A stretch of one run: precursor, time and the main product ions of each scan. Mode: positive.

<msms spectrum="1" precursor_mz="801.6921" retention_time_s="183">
<mass>127.090 155.086 226.125 252.141 354.187 451.278 514.264 656.034 656.368 656.702</mass>
<y>510 999 722 405 387 477 385 622 788 538</y>
</msms>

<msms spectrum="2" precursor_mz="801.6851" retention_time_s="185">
<mass>127.089 155.084 183.153 226.123 252.139 451.274 514.260 656.029 656.362 656.697</mass>
<y>610 999 448 699 506 533 497 834 939 559</y>
</msms>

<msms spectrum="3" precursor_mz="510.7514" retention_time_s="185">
<mass>70.067 84.046 136.079 147.079 226.124 227.107 233.133 244.134 261.129 389.189</mass>
<y>212 199 487 460 494 209 362 999 273 416</y>
</msms>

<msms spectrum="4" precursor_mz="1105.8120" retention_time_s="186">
<mass>127.089 155.085 226.123 354.185 843.448 939.506 940.007 1087.581 1088.083 1088.583</mass>
<y>463 490 945 813 450 689 632 999 969 748</y>
</msms>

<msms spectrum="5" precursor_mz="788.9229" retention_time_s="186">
<mass>127.089 155.085 213.128 226.123 252.138 270.150 297.161 354.183 451.238 495.264</mass>
<y>573 990 999 991 369 282 433 350 281 341</y>
</msms>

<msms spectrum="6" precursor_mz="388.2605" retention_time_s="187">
<mass>87.047 89.062 90.065 120.082 133.088 134.092 177.115 178.118 327.206 371.233</mass>
<y>25 999 53 46 908 41 272 20 25 86</y>
</msms>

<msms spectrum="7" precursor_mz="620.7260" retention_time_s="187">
<mass>86.098 181.064 227.071 245.081 328.117 340.156 345.147 360.110 477.995 540.015</mass>
<y>974 415 360 601 431 408 467 360 451 999</y>
</msms>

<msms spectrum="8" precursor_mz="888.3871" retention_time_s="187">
<mass>136.078 202.086 365.152 366.154 411.157 478.237 479.239 524.243 641.302 888.386</mass>
<y>174 541 999 186 200 424 117 105 158 258</y>
</msms>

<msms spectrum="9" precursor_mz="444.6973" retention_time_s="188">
<mass>133.063 136.078 137.082 157.063 185.059 202.086 203.088 249.165 320.128 365.152</mass>
<y>219 999 102 137 168 773 114 108 101 177</y>
</msms>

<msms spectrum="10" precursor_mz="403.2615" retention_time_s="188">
<mass>86.098 87.057 87.102 128.109 136.078 173.131 174.135 199.184 201.127 203.143</mass>
<y>489 30 30 53 35 999 89 31 168 119</y>
</msms>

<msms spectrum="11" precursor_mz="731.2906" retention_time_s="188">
<mass>175.122 304.167 428.148 433.210 548.239 549.243 661.324 662.327 682.300 682.805</mass>
<y>342 569 429 458 999 353 709 281 533 286</y>
</msms>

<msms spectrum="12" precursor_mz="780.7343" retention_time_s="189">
<mass>127.089 155.084 213.127 226.123 270.149 283.145 297.160 354.182 451.237 495.263</mass>
<y>257 519 999 540 286 187 226 231 425 277</y>
</msms>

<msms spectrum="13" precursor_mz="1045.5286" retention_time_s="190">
<mass>155.084 213.127 226.123 270.150 283.145 297.160 354.183 451.237 495.263 945.494</mass>
<y>268 999 516 324 242 214 399 347 522 324</y>
</msms>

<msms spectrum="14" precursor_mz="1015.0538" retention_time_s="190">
<mass>127.089 155.084 244.133 252.139 548.328 727.390 791.449 937.514 938.016 1015.052</mass>
<y>233 480 173 186 238 168 210 147 158 999</y>
</msms>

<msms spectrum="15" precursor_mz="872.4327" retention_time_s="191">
<mass>115.089 127.089 155.084 213.127 226.122 270.149 283.143 354.184 451.237 495.264</mass>
<y>266 319 537 999 901 383 357 402 555 402</y>
</msms>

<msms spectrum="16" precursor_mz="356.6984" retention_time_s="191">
<mass>86.099 110.074 115.089 120.083 136.079 140.083 165.056 197.107 214.133 259.160</mass>
<y>354 190 183 822 225 205 204 999 188 168</y>
</msms>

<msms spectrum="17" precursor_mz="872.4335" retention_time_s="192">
<mass>70.067 115.089 155.083 213.126 226.123 270.148 283.144 354.183 451.237 495.263</mass>
<y>341 336 577 951 999 329 409 378 519 448</y>
</msms>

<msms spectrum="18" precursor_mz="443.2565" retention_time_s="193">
<mass>70.067 72.082 127.089 142.088 169.100 183.152 187.111 188.114 229.158 230.161</mass>
<y>185 20 62 112 30 37 385 43 999 153</y>
</msms>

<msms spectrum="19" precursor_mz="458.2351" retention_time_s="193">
<mass>86.098 119.050 136.078 137.082 165.057 182.086 249.163 250.167 277.158 295.169</mass>
<y>107 25 999 95 37 45 276 46 25 40</y>
</msms>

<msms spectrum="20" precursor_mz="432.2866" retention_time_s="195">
<mass>89.061 120.083 133.088 136.078 137.081 166.089 177.115 192.105 237.127 267.138</mass>
<y>784 176 610 999 103 270 162 617 333 199</y>
</msms>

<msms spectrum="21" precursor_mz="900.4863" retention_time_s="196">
<mass>155.084 183.152 226.123 341.186 438.240 514.259 514.757 731.405 731.907 732.408</mass>
<y>227 150 171 272 168 206 147 999 711 360</y>
</msms>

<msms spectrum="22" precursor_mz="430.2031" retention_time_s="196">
<mass>91.056 120.082 136.078 137.081 166.089 192.105 193.109 202.089 237.127 267.138</mass>
<y>76 195 999 68 249 536 75 65 191 119</y>
</msms>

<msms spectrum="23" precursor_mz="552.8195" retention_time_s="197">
<mass>70.067 184.129 233.158 242.202 270.197 279.138 280.142 281.183 367.249 529.321</mass>
<y>142 645 147 108 334 999 176 283 115 115</y>
</msms>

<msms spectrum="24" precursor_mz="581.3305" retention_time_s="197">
<mass>70.067 214.133 247.169 261.167 279.138 280.141 309.695 310.195 327.219 358.221</mass>
<y>123 146 123 369 999 166 336 184 297 130</y>
</msms>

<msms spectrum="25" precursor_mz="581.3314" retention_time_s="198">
<mass>70.067 213.143 214.133 247.169 261.167 279.137 280.141 309.694 310.195 327.218</mass>
<y>177 113 177 112 339 999 167 362 174 300</y>
</msms>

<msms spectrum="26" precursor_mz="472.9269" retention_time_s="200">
<mass>86.098 89.062 129.104 130.089 133.088 157.136 177.115 237.138 254.165 459.285</mass>
<y>193 676 170 137 999 369 386 165 160 201</y>
</msms>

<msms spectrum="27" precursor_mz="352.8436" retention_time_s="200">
<mass>70.067 110.074 111.076 112.091 120.082 152.083 197.106 225.102 277.145 310.158</mass>
<y>169 999 83 91 222 80 118 210 77 107</y>
</msms>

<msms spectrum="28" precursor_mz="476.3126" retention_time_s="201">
<mass>70.067 89.061 133.088 134.091 177.115 229.158 429.230 446.257 459.285 474.251</mass>
<y>83 763 999 88 314 242 70 265 127 324</y>
</msms>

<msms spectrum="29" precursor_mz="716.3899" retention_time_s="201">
<mass>167.084 185.094 280.169 298.180 365.150 383.161 496.246 500.313 514.256 627.341</mass>
<y>545 576 808 936 561 716 999 838 707 679</y>
</msms>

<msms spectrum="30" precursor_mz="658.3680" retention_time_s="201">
<mass>279.137 280.141 338.205 338.706 368.208 386.731 387.233 435.258 481.293 544.282</mass>
<y>999 181 349 149 133 422 209 213 113 129</y>
</msms>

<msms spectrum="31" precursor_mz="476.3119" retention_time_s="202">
<mass>70.067 89.061 133.088 155.083 169.111 229.158 429.229 446.256 447.258 474.251</mass>
<y>295 192 236 214 163 726 216 842 189 999</y>
</msms>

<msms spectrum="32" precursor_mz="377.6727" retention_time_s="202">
<mass>86.098 186.086 248.095 295.140 298.143 304.145 310.145 319.151 333.148 351.102</mass>
<y>999 553 413 513 471 622 486 465 340 884</y>
</msms>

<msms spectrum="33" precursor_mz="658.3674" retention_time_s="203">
<mass>279.137 280.140 324.207 338.204 338.706 368.208 386.731 387.233 435.257 544.280</mass>
<y>999 175 126 387 152 145 455 200 216 127</y>
</msms>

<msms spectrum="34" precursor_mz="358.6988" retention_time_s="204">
<mass>70.067 86.098 110.073 126.056 157.099 167.083 171.079 185.094 189.088 199.072</mass>
<y>412 658 196 283 716 999 175 382 223 204</y>
</msms>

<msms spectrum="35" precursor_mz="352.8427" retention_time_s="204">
<mass>70.066 83.062 110.073 112.088 120.082 152.083 179.096 197.106 225.101 277.143</mass>
<y>185 75 999 162 436 130 69 123 224 102</y>
</msms>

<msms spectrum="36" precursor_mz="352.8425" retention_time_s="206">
<mass>70.067 110.073 112.088 120.082 152.085 197.106 208.074 225.101 277.143 310.159</mass>
<y>141 999 112 294 119 159 65 175 60 67</y>
</msms>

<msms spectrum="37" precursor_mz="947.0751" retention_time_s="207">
<mass>101.072 203.105 204.107 504.288 544.282 671.233 698.392 738.389 739.392 835.442</mass>
<y>53 999 90 51 40 49 71 150 53 41</y>
</msms>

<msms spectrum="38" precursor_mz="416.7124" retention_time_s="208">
<mass>70.067 110.073 120.083 198.114 212.111 241.133 263.142 277.144 294.172 395.218</mass>
<y>311 999 716 467 394 253 413 779 622 296</y>
</msms>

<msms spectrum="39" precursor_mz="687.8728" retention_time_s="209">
<mass>70.067 229.157 383.234 480.286 481.290 496.760 618.315 631.330 631.832 687.872</mass>
<y>51 136 56 181 49 52 52 60 51 999</y>
</msms>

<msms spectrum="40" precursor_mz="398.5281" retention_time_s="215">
<mass>70.067 110.072 112.089 120.083 155.085 202.110 225.100 258.103 275.127 314.141</mass>
<y>180 999 92 202 70 94 134 73 135 78</y>
</msms>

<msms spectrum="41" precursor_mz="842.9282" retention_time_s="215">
<mass>70.066 110.073 126.055 147.077 226.121 244.131 245.134 355.165 389.183 827.436</mass>
<y>180 88 98 212 229 999 107 129 181 103</y>
</msms>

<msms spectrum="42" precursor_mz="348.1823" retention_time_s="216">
<mass>70.067 110.074 112.088 120.082 121.086 157.109 199.110 241.132 258.158 286.153</mass>
<y>326 271 405 999 200 244 292 692 503 904</y>
</msms>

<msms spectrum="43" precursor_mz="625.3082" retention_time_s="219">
<mass>127.087 136.077 155.083 279.135 310.215 336.159 477.993 540.012 622.032 623.036</mass>
<y>49 95 70 145 79 50 53 129 999 241</y>
</msms>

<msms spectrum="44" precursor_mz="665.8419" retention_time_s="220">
<mass>136.076 155.082 173.094 211.146 226.121 230.115 279.137 280.140 355.163 454.233</mass>
<y>139 109 380 108 188 219 999 177 246 124</y>
</msms>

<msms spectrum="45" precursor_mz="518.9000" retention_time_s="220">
<mass>110.073 119.050 120.083 136.077 163.040 164.045 165.056 182.082 225.100 383.695</mass>
<y>529 127 209 999 945 106 430 277 137 147</y>
</msms>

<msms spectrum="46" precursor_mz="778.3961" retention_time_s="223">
<mass>70.066 136.077 198.126 226.120 279.135 280.139 355.164 389.188 504.247 679.341</mass>
<y>83 193 92 296 999 136 227 81 143 67</y>
</msms>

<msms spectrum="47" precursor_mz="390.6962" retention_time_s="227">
<mass>187.109 210.123 219.128 228.132 237.134 281.140 324.178 324.679 333.181 383.198</mass>
<y>317 340 302 639 278 416 999 299 453 397</y>
</msms>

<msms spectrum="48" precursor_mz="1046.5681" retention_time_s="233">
<mass>438.237 535.290 536.294 609.340 632.342 633.343 729.395 730.396 876.464 1046.568</mass>
<y>240 540 123 122 419 129 999 422 143 815</y>
</msms>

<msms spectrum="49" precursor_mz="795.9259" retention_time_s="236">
<mass>212.140 226.119 229.156 263.140 264.143 323.173 474.247 585.304 586.307 795.924</mass>
<y>86 103 89 999 178 291 123 524 200 75</y>
</msms>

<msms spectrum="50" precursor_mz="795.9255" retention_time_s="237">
<mass>212.140 226.118 263.140 264.142 295.178 323.172 474.245 585.304 586.307 725.376</mass>
<y>114 85 999 145 64 252 124 510 185 69</y>
</msms>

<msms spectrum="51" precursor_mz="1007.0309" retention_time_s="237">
<mass>70.066 226.119 263.141 268.142 323.175 585.304 586.305 762.909 933.497 1007.031</mass>
<y>13 12 54 12 24 85 29 10 12 999</y>
</msms>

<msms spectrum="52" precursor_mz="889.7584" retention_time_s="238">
<mass>136.077 147.077 226.119 227.102 244.130 245.132 261.124 355.164 389.185 614.294</mass>
<y>158 192 141 149 999 194 130 269 325 133</y>
</msms>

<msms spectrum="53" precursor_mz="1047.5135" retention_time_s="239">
<mass>147.077 226.119 227.104 244.130 245.134 279.135 355.162 389.183 614.295 632.311</mass>
<y>140 114 64 999 137 65 111 208 88 59</y>
</msms>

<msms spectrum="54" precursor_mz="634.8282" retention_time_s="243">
<mass>70.065 120.080 136.076 233.131 324.202 330.187 338.200 338.703 368.205 386.729</mass>
<y>245 217 999 545 398 217 733 270 217 475</y>
</msms>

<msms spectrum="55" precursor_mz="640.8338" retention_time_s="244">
<mass>70.066 136.075 226.118 263.139 264.142 323.173 333.063 505.313 533.307 585.303</mass>
<y>115 94 127 999 182 184 955 118 219 125</y>
</msms>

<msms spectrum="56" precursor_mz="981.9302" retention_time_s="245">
<mass>183.150 211.144 219.134 310.213 423.296 455.178 528.339 529.341 699.247 798.315</mass>
<y>313 567 783 686 278 413 999 242 365 253</y>
</msms>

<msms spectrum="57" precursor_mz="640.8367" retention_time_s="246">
<mass>70.066 212.139 226.119 263.139 264.143 323.172 333.064 505.315 533.308 585.302</mass>
<y>149 97 88 999 150 216 318 98 182 129</y>
</msms>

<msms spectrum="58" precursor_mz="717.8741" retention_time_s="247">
<mass>70.065 155.082 212.140 226.120 263.140 264.143 323.172 462.272 533.310 585.304</mass>
<y>57 101 73 58 999 208 142 62 123 117</y>
</msms>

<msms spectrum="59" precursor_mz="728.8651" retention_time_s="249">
<mass>70.066 136.076 155.082 263.140 264.142 323.172 533.308 570.298 570.796 585.304</mass>
<y>110 92 204 999 163 131 85 111 83 99</y>
</msms>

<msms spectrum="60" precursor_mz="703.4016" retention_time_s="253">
<mass>136.077 568.344 569.351 596.347 614.350 639.384 644.016 683.367 684.372 701.383</mass>
<y>28 204 60 37 59 28 29 48 34 999</y>
</msms>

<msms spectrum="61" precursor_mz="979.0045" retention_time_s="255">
<mass>376.186 473.238 474.241 570.288 596.807 597.309 667.342 668.343 861.449 862.448</mass>
<y>723 999 296 549 434 373 838 275 804 450</y>
</msms>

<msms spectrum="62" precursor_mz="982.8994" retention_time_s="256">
<mass>136.075 248.087 376.187 411.149 473.238 570.289 667.341 668.342 861.445 862.448</mass>
<y>501 369 829 352 999 637 699 422 670 512</y>
</msms>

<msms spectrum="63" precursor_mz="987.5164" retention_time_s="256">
<mass>136.076 248.088 376.185 394.207 473.239 570.293 596.808 667.340 861.446 862.453</mass>
<y>303 289 620 256 969 580 262 741 999 356</y>
</msms>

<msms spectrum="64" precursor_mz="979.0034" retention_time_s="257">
<mass>136.076 279.134 376.185 473.240 570.291 596.814 597.311 667.345 668.345 861.448</mass>
<y>352 270 778 924 754 389 313 850 304 999</y>
</msms>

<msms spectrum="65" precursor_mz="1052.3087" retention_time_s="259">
<mass>279.134 280.136 323.171 940.509 941.011 1006.544 1007.544 1015.532 1016.032 1016.533</mass>
<y>999 207 135 135 166 195 162 151 212 166</y>
</msms>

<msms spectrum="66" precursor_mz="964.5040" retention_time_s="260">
<mass>279.133 323.170 376.186 473.238 474.243 570.291 667.343 668.345 861.447 862.449</mass>
<y>320 276 999 890 397 497 571 237 539 267</y>
</msms>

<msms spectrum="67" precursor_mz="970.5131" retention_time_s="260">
<mass>279.133 323.170 376.186 377.190 473.237 474.243 570.290 667.343 861.448 862.449</mass>
<y>326 358 999 240 912 477 544 629 574 284</y>
</msms>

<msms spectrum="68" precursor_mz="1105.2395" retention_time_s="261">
<mass>279.133 376.186 473.238 474.242 570.290 571.294 667.343 668.346 861.447 862.450</mass>
<y>237 857 999 258 597 188 502 216 659 305</y>
</msms>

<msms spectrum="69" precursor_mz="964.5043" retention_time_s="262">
<mass>279.133 323.171 376.186 473.238 474.242 570.289 667.342 668.345 861.447 862.449</mass>
<y>374 274 999 885 415 494 596 241 514 258</y>
</msms>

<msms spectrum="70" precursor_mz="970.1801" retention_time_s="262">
<mass>279.135 323.170 376.185 377.188 473.238 474.242 570.291 667.342 861.447 862.450</mass>
<y>294 289 999 254 918 392 449 508 452 248</y>
</msms>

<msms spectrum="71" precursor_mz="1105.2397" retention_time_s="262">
<mass>279.135 376.185 473.237 474.243 570.290 667.342 668.346 818.092 861.445 862.448</mass>
<y>217 999 913 284 592 598 216 226 726 356</y>
</msms>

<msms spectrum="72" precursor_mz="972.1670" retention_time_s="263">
<mass>279.133 323.172 376.186 473.238 474.244 570.291 667.343 668.348 861.446 862.450</mass>
<y>351 296 974 999 565 484 676 253 550 297</y>
</msms>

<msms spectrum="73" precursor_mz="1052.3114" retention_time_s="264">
<mass>126.055 279.134 280.137 302.150 941.007 941.514 1006.547 1007.543 1015.535 1016.035</mass>
<y>103 999 167 103 125 126 172 126 130 182</y>
</msms>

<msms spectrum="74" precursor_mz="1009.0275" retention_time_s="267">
<mass>195.112 279.133 280.136 302.148 433.205 850.442 940.507 941.010 941.511 983.023</mass>
<y>142 999 179 212 129 187 239 232 149 130</y>
</msms>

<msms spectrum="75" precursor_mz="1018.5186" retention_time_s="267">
<mass>155.082 195.114 279.134 318.144 323.170 662.865 727.717 850.442 940.512 1018.516</mass>
<y>233 192 999 191 188 188 191 219 255 192</y>
</msms>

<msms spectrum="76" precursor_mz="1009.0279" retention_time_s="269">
<mass>195.112 279.133 280.137 302.151 662.360 850.444 940.511 941.014 941.509 983.023</mass>
<y>209 999 225 171 180 290 276 335 170 224</y>
</msms>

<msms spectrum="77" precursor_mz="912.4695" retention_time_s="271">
<mass>195.112 279.134 302.149 376.186 473.238 474.244 570.289 667.342 850.442 861.448</mass>
<y>332 485 475 837 999 404 614 918 603 670</y>
</msms>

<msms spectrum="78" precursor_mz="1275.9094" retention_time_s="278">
<mass>438.233 535.286 632.338 696.368 729.389 730.392 1121.587 1121.917 1122.253 1122.585</mass>
<y>455 544 350 779 999 462 537 605 560 296</y>
</msms>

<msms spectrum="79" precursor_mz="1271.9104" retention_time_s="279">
<mass>438.234 535.285 632.337 696.369 697.373 729.389 730.392 1121.586 1121.919 1122.253</mass>
<y>344 512 315 548 238 999 429 329 287 263</y>
</msms>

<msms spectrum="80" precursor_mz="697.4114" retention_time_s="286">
<mass>70.065 185.164 213.159 267.133 268.136 352.222 380.216 381.218 479.284 480.288</mass>
<y>57 38 55 999 163 81 608 153 221 78</y>
</msms>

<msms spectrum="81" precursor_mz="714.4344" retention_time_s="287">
<mass>267.134 268.135 352.222 380.217 381.221 479.284 480.290 586.358 592.368 701.387</mass>
<y>967 218 149 999 224 602 185 124 116 66</y>
</msms>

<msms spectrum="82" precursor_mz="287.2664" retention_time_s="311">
<mass>110.070 120.082 226.214 227.218 270.239</mass>
<y>44 27 999 119 100</y>
</msms>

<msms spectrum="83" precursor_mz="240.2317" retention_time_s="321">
<mass>81.072 95.085 109.102 131.072 165.161 183.172 240.231</mass>
<y>68 102 83 40 48 154 999</y>
</msms>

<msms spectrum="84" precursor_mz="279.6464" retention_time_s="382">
<mass>96.068 104.108 136.931 154.941 170.913 172.949 184.074 190.963 192.957 228.981</mass>
<y>496 503 999 496 458 600 815 447 468 437</y>
</msms>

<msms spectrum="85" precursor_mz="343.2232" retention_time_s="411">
<mass>105.032 297.240 323.248 324.094 324.257 341.181 341.260</mass>
<y>69 92 567 45 94 92 999</y>
</msms>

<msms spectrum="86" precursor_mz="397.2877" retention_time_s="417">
<mass>82.064 297.236 298.220 299.223 335.251 361.267 379.277 380.280 381.278 397.288</mass>
<y>38 209 241 51 106 50 848 264 62 999</y>
</msms>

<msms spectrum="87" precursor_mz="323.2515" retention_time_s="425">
<mass>95.086 113.017 114.022 118.923 127.034 154.941 192.958 264.267 321.325 323.250</mass>
<y>72 304 63 52 115 55 59 101 295 999</y>
</msms>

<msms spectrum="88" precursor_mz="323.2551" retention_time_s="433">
<mass>124.097 186.224 321.325</mass>
<y>30 61 999</y>
</msms>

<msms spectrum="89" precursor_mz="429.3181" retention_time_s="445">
<mass>142.938 162.946 180.958 198.968 264.268 311.293 312.299 426.822 427.211 429.317</mass>
<y>59 50 36 50 77 339 82 42 382 999</y>
</msms>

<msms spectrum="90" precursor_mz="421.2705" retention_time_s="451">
<mass>98.984 155.011 173.021 264.264 322.275 325.266 326.253 363.284 407.309 408.313</mass>
<y>65 227 52 46 46 189 247 110 999 110</y>
</msms>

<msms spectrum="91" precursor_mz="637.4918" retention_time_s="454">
<mass>363.240 620.474 622.490 623.481 637.494</mass>
<y>25 23 30 32 999</y>
</msms>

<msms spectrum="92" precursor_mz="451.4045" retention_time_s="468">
<mass>82.946 98.985 109.074 110.084 149.109 155.011 177.140 341.304 449.400 451.404</mass>
<y>46 60 110 198 47 89 89 71 43 999</y>
</msms>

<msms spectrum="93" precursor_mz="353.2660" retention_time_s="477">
<mass>224.070 235.086 238.071 239.081 240.083 252.089 296.295 322.169 351.206 353.264</mass>
<y>101 112 311 999 265 344 228 108 256 103</y>
</msms>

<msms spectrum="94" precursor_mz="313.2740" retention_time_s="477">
<mass>95.086 109.066 135.044 136.049 146.071 161.096 162.101 177.056 203.105 311.164</mass>
<y>40 28 545 31 28 999 102 77 22 73</y>
</msms>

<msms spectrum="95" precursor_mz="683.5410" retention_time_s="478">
<mass>184.073 353.216 353.266 354.268 664.518 681.518</mass>
<y>25 31 999 190 22 102</y>
</msms>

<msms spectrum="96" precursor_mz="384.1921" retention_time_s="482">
<mass>91.055 178.078 184.074 264.268 272.068 278.009 292.300 296.330 366.371 384.192</mass>
<y>560 62 60 74 91 80 80 999 57 139</y>
</msms>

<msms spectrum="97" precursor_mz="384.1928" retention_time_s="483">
<mass>91.054 264.266 272.067 278.012 292.295 294.315 296.330 354.374 368.387 384.190</mass>
<y>690 113 153 77 102 54 999 115 59 114</y>
</msms>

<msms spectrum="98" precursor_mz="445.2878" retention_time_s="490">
<mass>135.119 180.954 184.074 264.269 297.232 370.256 399.283 400.283 401.288 445.288</mass>
<y>33 29 46 27 35 35 999 357 35 381</y>
</msms>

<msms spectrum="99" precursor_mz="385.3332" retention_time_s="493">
<mass>91.055 184.074 264.268 296.331 297.334 331.285 383.279</mass>
<y>817 295 141 999 150 71 73</y>
</msms>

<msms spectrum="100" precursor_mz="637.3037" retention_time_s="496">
<mass>147.117 337.023 393.083 394.089 525.180 526.184 581.242 582.245 583.254 637.307</mass>
<y>85 306 298 90 406 127 999 388 89 291</y>
</msms>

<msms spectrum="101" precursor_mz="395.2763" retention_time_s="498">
<mass>86.098 98.986 125.002 184.072 185.075 236.239 264.270 265.276 395.276</mass>
<y>89 57 229 999 105 86 453 76 54</y>
</msms>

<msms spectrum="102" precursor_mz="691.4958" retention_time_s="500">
<mass>133.086 166.090 184.074 282.281 311.300 367.108 368.108 497.271 691.496</mass>
<y>35 16 187 30 19 111 18 18 999</y>
</msms>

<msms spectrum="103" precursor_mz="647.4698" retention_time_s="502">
<mass>153.002 184.071 301.211 310.170 331.178 349.185 441.292 644.585 645.446 647.468</mass>
<y>62 50 137 37 103 37 40 55 64 999</y>
</msms>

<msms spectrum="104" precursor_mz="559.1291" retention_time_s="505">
<mass>223.062 224.060 225.061 283.047 355.069 356.070 357.069 358.069 501.331 559.130</mass>
<y>186 110 102 120 100 125 288 82 97 999</y>
</msms>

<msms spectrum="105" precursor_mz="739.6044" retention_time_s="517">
<mass>184.074 185.077 282.280 306.282 337.274 339.289 381.297 382.300 383.309 683.503</mass>
<y>483 49 65 71 44 76 999 264 38 79</y>
</msms>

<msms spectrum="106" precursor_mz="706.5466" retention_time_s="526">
<mass>184.074 264.269 265.252 282.279 300.289 526.482 527.488 528.486 544.489 545.497</mass>
<y>896 265 187 916 306 999 520 197 399 194</y>
</msms>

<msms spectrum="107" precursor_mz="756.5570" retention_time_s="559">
<mass>184.073 185.076 339.291 502.334 756.557</mass>
<y>580 24 12 7 999</y>
</msms>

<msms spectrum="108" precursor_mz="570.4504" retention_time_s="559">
<mass>142.939 158.916 164.921 166.917 264.271 282.278 296.205 314.212 568.432 570.451</mass>
<y>53 45 999 59 54 83 40 49 111 302</y>
</msms>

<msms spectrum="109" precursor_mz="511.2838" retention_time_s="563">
<mass>80.948 97.107 123.045 142.939 144.935 160.950 256.263 267.118 508.571 509.314</mass>
<y>24 11 13 999 62 13 16 15 13 387</y>
</msms>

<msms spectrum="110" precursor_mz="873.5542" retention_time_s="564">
<mass>184.074 369.261 371.268 388.270 426.744 434.371 592.496 686.626 687.625 873.554</mass>
<y>82 12 7 8 7 7 8 8 19 999</y>
</msms>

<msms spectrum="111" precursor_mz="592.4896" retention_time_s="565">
<mass>142.939 144.937 160.948 236.239 264.267 265.273 282.283 292.298 511.282 592.491</mass>
<y>623 35 30 31 168 46 50 31 76 999</y>
</msms>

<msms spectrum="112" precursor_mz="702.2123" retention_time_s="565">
<mass>223.063 285.009 299.062 341.019 355.070 356.070 357.067 359.028 371.100 429.089</mass>
<y>384 224 379 183 999 305 199 354 238 200</y>
</msms>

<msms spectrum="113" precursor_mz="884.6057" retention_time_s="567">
<mass>184.074 264.269 884.605</mass>
<y>11 7 999</y>
</msms>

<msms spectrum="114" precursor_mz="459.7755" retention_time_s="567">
<mass>97.030 176.969 236.990 252.269 264.268 265.272 279.000 282.280 339.204 341.201</mass>
<y>86 92 85 96 999 261 81 158 153 92</y>
</msms>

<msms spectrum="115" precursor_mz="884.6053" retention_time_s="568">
<mass>184.073 264.269 884.605</mass>
<y>13 5 999</y>
</msms>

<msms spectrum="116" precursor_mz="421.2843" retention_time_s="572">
<mass>238.076 251.082 252.086 308.153 309.157 321.166 322.162 350.199 351.203 421.284</mass>
<y>37 999 205 114 124 52 39 191 68 179</y>
</msms>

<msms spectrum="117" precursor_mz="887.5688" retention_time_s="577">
<mass>184.075 264.270 369.262 370.267 387.276 546.524 547.530 884.606 885.605 887.569</mass>
<y>10 20 6 8 6 19 5 7 8 999</y>
</msms>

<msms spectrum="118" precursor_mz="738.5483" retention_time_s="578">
<mass>184.074 484.326 738.548</mass>
<y>10 7 999</y>
</msms>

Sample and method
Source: Homo sapiens
Acquired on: maXis
Preparation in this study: Saliva extracted with standard methanol extraction; C18 reversed-phase UHPLC, Bruker maXis Impact, positive mode LC-MS/MS, 12 min gradient.
Time: time point 4
Material: saliva
Extract: methanol
Data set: SEED - Saliva Metabolomics
MassIVE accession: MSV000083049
